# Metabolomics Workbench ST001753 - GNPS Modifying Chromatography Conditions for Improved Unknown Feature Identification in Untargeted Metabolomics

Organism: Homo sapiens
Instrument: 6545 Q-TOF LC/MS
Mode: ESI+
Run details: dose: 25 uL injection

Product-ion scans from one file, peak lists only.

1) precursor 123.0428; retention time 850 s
over 40%: 53.0139 / 68.0373. 10 to 40%: 42.0345 / 54.0214 / 123.0431. up to 10%: 41.0266 / 41.0387 / 43.0176 / 55.9351 / 69.0201 / 78.0419 / 81.9372 / 96.0330.

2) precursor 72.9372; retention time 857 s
over 40%: 55.9348 / 72.9371. 10 to 40%: 55.0546. up to 10%: 41.0389 / 42.0342 / 43.0181 / 43.0382 / 44.0487 / 44.9959 / 45.0339 / 56.0487 / 57.0559 / 58.0603 / 70.0651.

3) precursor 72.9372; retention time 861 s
over 40%: 55.9345 / 72.9372. 10 to 40%: 44.9971. up to 10%: 42.0353 / 43.0172 / 45.0340 / 53.0391 / 54.9455 / 55.0549 / 57.0573 / 58.0603.

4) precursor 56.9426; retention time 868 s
over 40%: 42.0343 / 56.9417. up to 10%: 41.0394.

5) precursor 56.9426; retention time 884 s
over 40%: 56.9428. 10 to 40%: 41.0262 / 42.0106 / 42.0340.

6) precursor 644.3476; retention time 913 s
over 40%: 644.3462. 10 to 40%: 316.1520. up to 10%: 238.1218 / 239.1093 / 311.1152 / 443.2518 / 482.5433 / 529.2330 / 531.2363 / 623.2350 / 625.2974 / 626.3295 / 627.3197 / 636.3873.

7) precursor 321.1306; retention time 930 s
over 40%: 189.0431 / 233.0689 / 277.0957 / 321.1298. 10 to 40%: 100.9915 / 145.0175 / 215.0566 / 234.0725. up to 10%: 120.0784 / 130.0628 / 140.0162 / 162.0892 / 177.0752 / 207.1143.

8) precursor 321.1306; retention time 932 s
over 40%: 189.0435 / 233.0696 / 277.0935 / 321.1295. 10 to 40%: 46.9942 / 60.0816 / 70.0633 / 85.0283 / 120.0788 / 133.0955 / 145.0164 / 215.0568 / 262.0905 / 303.1435.

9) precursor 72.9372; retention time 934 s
over 40%: 55.9345 / 72.9371. 10 to 40%: 42.0349 / 57.0569. up to 10%: 44.0492 / 44.9970 / 55.0548 / 55.9548 / 56.0494 / 58.0400 / 58.0610.

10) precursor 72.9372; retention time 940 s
over 40%: 55.9342 / 72.9369. 10 to 40%: 57.0570. up to 10%: 44.0484 / 44.9973 / 56.0502 / 56.9413 / 56.9642.

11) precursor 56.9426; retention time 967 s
over 40%: 56.9425. 10 to 40%: 42.0345.

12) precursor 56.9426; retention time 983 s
over 40%: 56.9422. up to 10%: 41.0378 / 42.0343.
